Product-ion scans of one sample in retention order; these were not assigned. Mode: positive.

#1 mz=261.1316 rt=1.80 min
261.132 100
179.963 16
212.936 9
213.971 9
138.926 9
222.011 9
202.944 8
239.030 8
178.923 8
178.943 8
177.950 8
259.131 8
147.971 8
182.933 7
208.956 7
187.067 7
217.975 7
185.114 7
219.934 7
236.920 7
248.874 7
132.942 7
164.969 7
240.892 7
227.927 6
151.964 6
174.066 6
180.947 6

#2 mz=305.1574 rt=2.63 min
305.157 100
77.047 10
119.089 9
138.034 8
131.085 8
218.158 8
161.131 8
255.085 8
256.125 7
218.061 7
230.044 7
225.076 7
283.033 7
246.071 7
247.078 7
278.936 7
248.961 7
263.122 7
280.978 7
285.217 7
108.869 6
170.074 6
191.012 6
287.119 6
296.245 6
303.124 6
236.908 6
265.137 6

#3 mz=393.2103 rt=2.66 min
393.209 100
149.023 23
391.226 9
337.889 5
340.025 5
151.023 5
237.929 5
254.119 5
167.034 5
319.044 5
337.139 4
113.132 4
150.026 4
180.954 4
355.216 4
179.965 4
365.199 4
368.343 4
371.252 4
234.994 4
390.253 4
158.933 4
212.916 4
287.167 4
315.071 4
323.156 4
234.040 4
274.062 4

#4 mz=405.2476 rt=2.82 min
405.245 100
403.228 25
323.753 12
175.074 12
171.979 11
387.231 10
175.096 10
379.054 10
285.120 10
385.166 10
125.092 10
325.156 9
326.186 9
352.830 9
389.206 9
172.986 9
173.082 9
384.250 9
182.992 9
265.157 9
273.094 9
288.132 9
403.296 9
139.079 9
284.203 9
347.193 9
95.091 9
174.902 9

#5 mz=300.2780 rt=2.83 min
300.277 100
240.986 11
140.144 11
263.729 10
275.197 6
281.165 6
298.108 6
239.192 6
264.227 5
175.115 5
209.172 5
187.042 5
261.047 5
179.074 5
214.190 5
240.086 5
164.976 5
222.093 5
233.961 5
175.136 4
184.149 4
268.991 4
139.062 4
266.192 4
281.255 4
98.060 4
241.077 4
266.088 4

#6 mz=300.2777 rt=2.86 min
300.277 100
140.142 23
162.978 15
209.147 14
259.124 12
235.027 11
279.096 9
162.057 9
213.142 9
286.037 9
123.118 9
265.050 8
210.154 8
298.349 8
163.978 8
219.132 8
260.054 8
221.151 8
171.119 7
229.075 7
257.100 7
257.242 7
297.096 7
161.092 7
225.102 7
169.094 7
218.125 7
241.070 7

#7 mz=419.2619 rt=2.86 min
419.259 100
417.224 23
417.246 22
281.097 18
229.993 17
355.088 12
342.097 12
371.217 12
201.113 12
176.064 12
261.082 12
213.113 11
219.096 11
295.143 11
303.174 11
359.094 11
391.866 11
223.136 11
328.072 11
338.192 11
243.145 10
344.232 10
382.129 10
143.028 10
227.173 10
283.023 10
354.713 10
255.100 10

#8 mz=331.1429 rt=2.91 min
331.143 100
146.046 4
328.137 4
172.873 4
107.080 4
190.139 4
328.281 4
329.231 4
133.101 4
264.121 4
171.101 4
196.023 4
217.990 4
266.156 4
295.195 4
329.168 4
313.188 3
230.087 3
240.080 3
241.136 3
274.055 3
125.975 3
132.046 3
249.112 3
304.166 3
225.037 3
242.011 3
251.086 3

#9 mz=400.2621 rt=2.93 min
400.258 100
114.127 29
188.053 26
170.115 19
331.140 15
384.247 13
340.164 11
397.233 11
363.136 11
384.750 9
309.164 9
189.055 9
260.157 9
398.171 8
385.154 8
241.190 8
332.139 8
385.234 8
363.178 7
380.181 7
292.312 7
391.760 7
141.090 7
215.173 7
330.152 7
128.065 7
310.162 6
190.094 6

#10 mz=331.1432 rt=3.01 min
331.142 100
329.136 4
328.131 3
329.174 2
196.989 2
282.123 2
243.239 2
256.062 2
151.077 1
188.081 1
315.206 1
207.107 1
277.055 1
297.168 1
59.049 1
95.060 1
245.289 1
264.940 1
206.060 1
254.104 1
274.115 1
141.031 1
208.168 1
137.124 1
163.113 1
189.147 1
191.109 1
246.084 1

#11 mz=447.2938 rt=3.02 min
447.293 100
412.286 13
430.289 13
134.094 10
407.075 10
309.156 8
136.991 7
140.071 7
191.150 7
380.652 7
105.082 7
144.047 7
164.999 7
404.247 7
108.954 7
124.090 7
363.182 6
155.080 6
200.152 6
183.984 6
224.029 6
261.150 6
278.154 6
304.028 6
445.218 6
252.128 6
274.009 6
409.087 6

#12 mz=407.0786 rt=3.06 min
407.075 100
405.080 59
404.745 26
405.247 20
331.134 18
404.242 13
405.351 12
378.140 11
371.113 11
188.057 10
262.080 10
246.852 10
115.075 10
379.166 10
405.198 10
325.151 10
358.429 10
195.127 9
287.130 9
300.077 9
283.076 9
374.178 9
305.285 9
264.137 9
283.106 9
103.013 9
388.206 9
286.004 8

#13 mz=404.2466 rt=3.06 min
401.257 100
401.765 76
404.242 56
402.261 28
114.128 24
402.221 24
115.132 22
154.119 22
188.050 20
385.259 20
321.051 17
170.117 16
138.089 16
147.127 16
167.089 15
193.103 15
400.772 15
390.460 15
183.110 14
299.219 14
372.080 14
401.354 14
164.066 14
329.172 14
173.046 14
254.120 14
231.138 13
370.236 13

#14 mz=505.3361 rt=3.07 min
505.333 100
503.203 22
191.133 14
503.309 13
503.262 13
404.110 12
352.079 12
502.291 11
166.031 11
468.119 11
198.102 11
419.473 11
372.272 10
239.137 10
471.126 10
465.170 10
356.011 10
307.012 10
135.080 9
141.140 9
355.099 9
370.106 9
155.075 9
278.179 9
301.181 9
129.047 9
190.123 9
230.029 9

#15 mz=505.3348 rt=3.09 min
505.332 100
503.202 31
464.136 9
357.131 8
382.172 8
185.093 8
174.886 8
465.788 7
162.029 7
171.119 7
502.358 7
216.983 7
217.095 7
346.103 7
448.728 7
417.673 7
267.111 6
339.232 6
439.058 6
489.302 6
502.470 6
131.083 6
342.134 6
424.141 6
456.225 6
486.318 6
283.110 6
299.088 6

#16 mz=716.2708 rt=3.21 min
716.266 100
444.155 20
172.112 17
714.268 17
714.417 17
297.082 14
640.760 13
217.129 13
395.063 13
337.146 12
390.260 12
590.814 12
678.837 12
584.946 12
620.662 12
214.006 11
390.956 11
712.493 11
170.095 11
669.236 11
176.107 11
257.113 10
285.151 10
418.092 10
444.186 10
504.189 10
191.125 10
547.673 10

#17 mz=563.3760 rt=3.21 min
563.376 100
561.283 12
456.217 9
209.082 9
218.110 9
364.051 9
266.146 9
279.116 9
281.064 8
386.287 8
189.102 8
198.054 8
295.109 8
494.366 8
330.119 8
333.207 8
521.732 8
559.280 8
561.363 8
547.351 7
256.134 7
265.142 7
290.142 7
521.500 7
560.358 7
323.238 7
522.705 7
431.169 7

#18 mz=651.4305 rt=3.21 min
651.431 100
649.250 38
649.418 14
377.679 13
597.742 13
228.008 13
266.068 12
372.687 12
421.158 12
160.042 12
295.085 12
498.196 12
582.158 12
273.143 11
420.162 11
544.217 11
593.420 11
136.046 11
288.162 10
353.159 10
354.124 10
262.180 10
414.251 10
525.088 10
579.194 10
360.210 10
612.208 10
380.132 10

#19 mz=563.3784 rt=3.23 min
563.375 100
189.092 12
261.079 12
139.079 9
200.158 9
243.127 9
503.734 9
472.263 9
374.160 9
497.029 9
439.914 8
267.108 8
231.108 8
269.063 8
379.182 8
353.256 8
404.190 8
277.121 8
257.104 7
525.727 7
134.099 7
453.301 7
561.424 7
218.055 7
323.202 7
433.248 7
439.179 7
546.272 7

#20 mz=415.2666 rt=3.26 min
415.264 100
413.265 29
373.219 23
413.227 13
390.803 12
162.113 12
257.082 11
167.082 10
375.744 10
133.098 10
148.042 10
149.015 10
355.043 10
386.073 10
240.135 10
335.183 10
327.146 9
391.157 9
143.973 9
204.108 9
281.238 9
374.245 9
382.207 8
190.125 8
167.028 8
233.191 8
348.864 8
352.281 8

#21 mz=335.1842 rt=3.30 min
335.183 100
316.195 12
333.198 11
333.137 11
324.151 8
149.128 7
279.239 7
167.038 7
279.169 7
279.195 7
323.127 7
145.013 7
162.095 7
189.089 7
190.081 7
263.238 7
147.115 7
188.127 7
232.083 7
255.157 7
299.197 7
302.204 7
323.681 7
235.131 7
165.124 6
275.995 6
248.133 6
293.208 6

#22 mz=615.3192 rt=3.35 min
615.315 100
613.339 12
613.242 12
411.244 11
199.134 11
228.002 11
493.247 11
539.197 10
351.176 9
390.319 9
319.151 9
396.125 9
472.194 9
599.262 9
125.059 9
525.075 9
415.294 9
528.272 9
333.135 8
432.172 8
520.229 8
525.860 8
600.364 8
355.189 8
405.216 8
337.055 8
374.114 8
601.215 8

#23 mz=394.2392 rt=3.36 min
394.237 100
330.241 35
331.239 21
149.023 15
166.139 11
341.277 11
117.073 10
392.734 10
263.135 10
351.154 10
137.058 9
309.056 9
311.071 9
328.126 9
133.103 9
203.111 9
229.083 9
241.077 9
299.113 9
333.055 9
136.935 9
179.784 9
321.266 9
142.940 9
302.118 9
302.274 9
153.062 8
237.101 8

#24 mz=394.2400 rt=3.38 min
394.238 100
330.243 16
341.778 11
232.126 10
149.020 10
356.207 9
361.197 8
161.132 8
291.768 7
332.296 7
392.221 7
295.092 7
392.264 7
345.101 7
162.978 6
332.761 6
214.995 6
344.861 6
204.176 6
331.173 6
391.255 6
375.145 6
116.072 6
167.033 6
241.065 6
270.885 6
146.026 6
203.171 6

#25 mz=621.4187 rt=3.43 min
621.414 100
493.352 10
574.285 10
226.122 10
528.458 10
533.241 9
547.812 9
213.802 9
315.145 8
618.313 8
295.194 8
130.053 8
196.023 8
180.093 8
189.113 8
542.477 8
610.273 8
231.135 8
289.119 8
409.134 8
489.113 8
619.908 8
205.101 7
248.139 7
261.140 7
272.134 7
293.698 7
558.155 7

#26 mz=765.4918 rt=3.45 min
765.488 100
154.056 8
488.102 8
396.251 7
673.237 7
762.394 7
717.207 7
672.298 7
503.001 6
718.546 6
288.209 6
762.640 6
371.186 6
374.222 6
734.289 6
220.061 6
275.186 6
283.897 6
626.955 6
290.176 6
676.635 6
683.413 6
719.122 6
763.490 6
763.882 6
305.212 6
307.162 6
308.167 6

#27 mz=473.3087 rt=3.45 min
473.306 100
398.683 11
105.073 9
160.112 9
332.176 9
464.157 9
326.290 9
193.125 8
314.107 8
315.972 8
148.049 8
454.357 8
447.775 8
303.053 8
369.176 8
295.184 8
440.018 8
170.097 7
422.127 7
310.881 7
440.277 7
463.785 7
249.294 7
432.269 7
457.251 7
310.828 7
417.132 7
440.757 7

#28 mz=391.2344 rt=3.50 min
391.229 100
149.022 29
389.243 16
150.029 14
286.873 10
384.738 10
383.196 10
237.162 9
362.200 9
167.030 9
119.082 9
172.131 9
330.857 9
167.035 8
282.200 8
311.176 8
358.177 8
292.197 8
317.237 8
330.237 8
371.267 8
388.258 8
230.123 8
378.105 8
384.241 8
389.105 8
263.203 8
290.173 8

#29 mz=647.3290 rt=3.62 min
647.326 100
298.179 20
454.269 15
575.297 13
645.360 13
378.407 13
411.130 12
604.302 11
581.092 10
455.274 10
604.242 10
518.197 10
560.231 10
548.311 10
195.074 9
520.905 9
123.941 9
289.163 9
299.195 9
422.061 9
644.272 9
168.105 9
224.100 9
494.990 9
571.237 9
603.298 9
221.078 9
247.137 9

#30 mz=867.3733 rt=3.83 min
453.168 100
454.168 52
437.188 36
455.166 25
439.196 16
371.145 12
226.943 12
551.111 12
864.776 12
458.243 11
567.135 11
659.322 11
211.852 11
453.420 11
527.088 11
851.831 11
172.094 10
378.957 10
652.863 10
732.501 10
366.173 10
715.999 10
864.237 10
104.007 10
579.108 10
257.110 9
849.533 9
161.093 9

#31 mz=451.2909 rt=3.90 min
451.294 100
449.283 14
413.259 11
251.919 9
237.076 9
199.899 9
198.094 9
278.093 9
319.915 9
369.234 9
286.139 8
261.147 8
328.148 8
294.890 8
417.238 8
133.098 8
372.269 8
341.185 8
416.706 7
430.881 7
109.066 7
182.046 7
311.028 7
325.173 7
218.066 7
373.237 7
419.098 7
432.842 7

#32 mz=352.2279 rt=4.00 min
352.226 100
350.222 19
288.233 18
140.911 17
335.180 16
136.972 15
341.160 14
349.202 14
314.139 13
166.072 13
131.003 11
161.020 11
272.976 11
233.067 10
317.145 10
141.959 10
264.915 10
200.882 10
212.989 10
261.009 10
228.105 10
308.905 10
121.063 9
319.097 9
192.131 9
334.226 9
291.245 9
327.175 9

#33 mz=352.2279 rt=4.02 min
352.228 100
350.186 14
308.971 13
315.682 12
283.152 11
330.687 10
327.089 9
336.292 9
210.125 9
238.135 9
199.058 8
319.172 8
332.060 8
275.147 8
277.088 8
297.113 8
168.012 7
248.968 7
271.085 7
346.885 7
140.036 7
163.138 7
201.122 7
226.955 7
129.074 7
335.249 7
259.163 7
133.064 7

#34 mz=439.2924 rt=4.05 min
439.291 100
437.232 23
437.184 13
370.370 9
140.052 9
232.930 9
293.048 9
396.953 8
355.016 8
382.814 8
315.191 7
423.238 7
383.995 7
389.832 7
128.034 7
141.069 7
201.026 7
374.241 7
355.827 7
327.265 7
234.232 6
274.899 6
278.737 6
256.071 6
163.922 6
342.075 6
308.241 6
393.151 6

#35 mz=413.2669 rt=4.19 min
413.266 100
301.138 14
411.270 14
300.981 11
396.180 11
374.253 11
382.246 10
315.336 10
349.816 10
262.097 10
119.087 10
331.926 10
402.995 10
280.898 10
177.112 9
317.287 9
338.090 9
343.137 9
411.061 9
285.049 9
395.701 9
155.105 9
195.102 9
337.227 9
343.199 9
345.127 9
404.167 9
169.159 8

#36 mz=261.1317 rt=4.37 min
261.132 100
259.276 13
259.077 10
197.982 9
240.114 9
157.145 9
178.096 8
251.111 7
134.937 7
236.976 7
175.070 6
247.059 6
130.085 6
187.064 6
160.995 6
189.171 6
243.205 6
120.086 6
230.217 6
244.031 6
217.104 6
199.053 5
259.108 5
208.002 5
243.124 5

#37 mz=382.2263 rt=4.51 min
382.225 100
241.132 10
340.969 9
130.064 9
240.132 9
311.966 9
195.152 8
309.189 8
305.170 8
329.180 8
293.168 8
104.052 7
250.178 7
251.127 7
302.201 7
305.915 7
379.182 7
352.326 7
301.185 7
319.147 7
325.044 7
305.121 7
350.151 7
374.218 7
134.981 6
247.140 6
380.243 6
260.138 6

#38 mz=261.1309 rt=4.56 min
261.131 100
259.283 10
154.977 9
178.014 9
144.000 8
187.067 8
163.111 8
176.963 8
204.908 8
258.276 7
200.981 7
180.941 7
175.943 7
184.952 7
162.984 6
259.082 6
239.147 6
122.057 6
219.097 6
150.950 5

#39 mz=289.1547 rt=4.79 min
289.152 100
233.089 27
287.082 15
273.218 14
287.316 12
177.030 10
271.318 9
274.233 8
248.996 8
253.210 8
268.160 8
247.175 7
243.217 7
213.137 7
181.161 6
156.101 6
161.096 6
270.119 6
278.246 6
287.113 6
115.960 6
271.173 6
229.191 5
287.139 5

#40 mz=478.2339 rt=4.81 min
478.233 100
392.168 8
428.170 6
279.006 5
299.226 5
424.359 5
111.044 5
406.852 5
436.506 4
101.063 4
227.087 4
129.052 4
247.169 4
413.183 4
134.092 4
317.194 4
392.024 4
415.026 4
458.686 4
221.199 4
270.970 4
410.163 4
433.178 4
474.987 4
247.144 4
404.019 4
476.159 4
211.093 4

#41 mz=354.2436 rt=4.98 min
354.243 100
313.181 23
290.244 17
352.240 13
277.173 10
150.090 9
337.169 9
288.925 8
160.125 8
231.911 7
278.871 7
279.190 7
214.922 7
250.891 7
256.897 7
311.071 7
314.179 7
331.195 7
307.159 6
325.030 6
192.142 6
230.009 6
301.238 6
157.095 6
273.888 6
340.209 6
171.010 6
277.019 6

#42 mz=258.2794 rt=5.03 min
258.278 100
256.301 11
189.165 10
88.040 7
214.925 7
109.100 7
120.086 7
133.102 7
171.096 7
256.267 6
191.982 6
240.268 6
120.112 6
205.145 6
117.954 6
134.981 6
222.142 5
225.207 5
215.182 5
164.012 5
170.012 5
149.126 5
165.161 5

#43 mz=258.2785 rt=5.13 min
258.279 100
256.258 9
109.110 8
202.159 8
256.221 8
207.179 8
210.056 8
107.085 8
175.152 7
224.133 7
126.102 7
218.934 7
168.146 7
194.907 7
133.119 6
141.164 6
165.166 6
101.063 6
151.113 6
233.922 6
161.131 6
111.081 6
185.001 6
256.289 5

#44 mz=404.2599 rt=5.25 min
404.258 100
362.716 11
95.031 10
265.906 10
333.131 10
258.917 9
349.205 9
340.271 9
386.190 9
311.138 8
256.903 8
260.864 8
271.262 7
321.138 7
263.235 7
327.226 7
346.908 7
354.024 7
231.157 7
366.127 7
338.273 7
343.159 7
360.921 7
110.977 6
342.230 6
401.211 6
133.057 6
140.036 6

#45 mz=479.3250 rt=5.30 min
479.323 100
477.346 4
476.340 4
250.169 3
228.060 3
177.987 3
477.772 3
405.188 3
453.264 3
157.020 3
243.233 2
375.035 2
227.042 2
282.910 2
339.185 2
255.199 2
391.103 2
463.152 2
208.151 2
223.181 2
321.919 2
250.179 2
183.987 2
353.208 2
402.165 2
162.055 2
187.061 2
420.191 2

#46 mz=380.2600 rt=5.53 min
271.152 100
380.258 93
103.055 14
165.091 13
121.061 13
177.125 12
278.232 10
272.160 9
158.102 9
82.117 8
109.048 8
121.080 8
359.682 8
133.085 7
184.017 7
277.225 7
329.151 7
105.071 7
104.125 7
233.186 7
253.144 7
133.103 7
164.930 6
376.185 6
209.117 6
218.155 6
183.097 6
212.902 6

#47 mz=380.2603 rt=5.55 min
380.260 100
271.154 75
165.090 19
121.068 13
209.117 11
316.263 10
305.236 8
133.096 8
177.113 7
119.086 7
177.173 7
322.938 7
253.137 7
317.275 7
109.102 6
280.048 6
339.079 6
183.111 6
76.874 6
123.125 6
353.126 6
339.152 5
378.237 5
257.155 5
363.945 5
312.178 5
319.175 5
218.158 5

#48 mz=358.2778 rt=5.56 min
294.278 100
358.276 81
227.127 47
133.085 33
165.087 28
291.164 24
295.278 22
231.117 21
146.123 18
106.039 16
156.977 16
149.092 15
228.132 15
288.916 14
122.065 14
135.117 14
214.044 14
249.119 14
240.861 13
297.202 13
153.089 12
243.115 12
305.174 12
201.077 12
270.980 12
356.278 12

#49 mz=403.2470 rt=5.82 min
403.245 100
401.234 7
365.145 6
375.299 5
283.263 5
353.047 5
232.062 5
287.112 5
287.136 5
316.071 5
384.182 5
185.057 4
361.212 4
247.134 4
228.883 4
319.837 4
383.160 4
178.997 4
291.112 4
339.184 3
400.792 3
384.272 3
155.065 3
271.155 3
301.102 3
400.271 3
400.318 3
272.128 3

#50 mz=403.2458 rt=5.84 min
403.246 100
291.118 6
375.299 4
364.138 4
292.122 3
213.131 3
122.061 3
172.055 3
382.160 3
185.055 2
245.226 2
243.142 2
355.178 2
364.180 2
257.152 2
338.042 2
191.064 2
364.241 2
387.035 2
121.999 2
132.076 2
199.067 2
309.948 2
232.186 2
384.295 2
346.007 2
323.266 2
230.086 2

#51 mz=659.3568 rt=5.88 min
659.352 100
158.961 12
656.385 10
228.065 8
417.246 8
569.255 8
570.334 8
291.235 8
601.100 8
230.990 7
361.117 7
545.690 7
657.439 7
197.072 7
507.004 7
603.048 7
171.059 7
444.287 7
287.139 6
512.238 6
657.273 6
398.223 6
505.683 6
483.203 6
394.221 6
619.374 6
655.927 6
72.066 5

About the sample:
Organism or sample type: Cyanobacteria
MS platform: maXis
Preparation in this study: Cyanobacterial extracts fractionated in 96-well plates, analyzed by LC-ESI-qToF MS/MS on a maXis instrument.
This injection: method: LC-ESI-qToF MS/MS, maXis
Data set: Cyanobacteria
Accession: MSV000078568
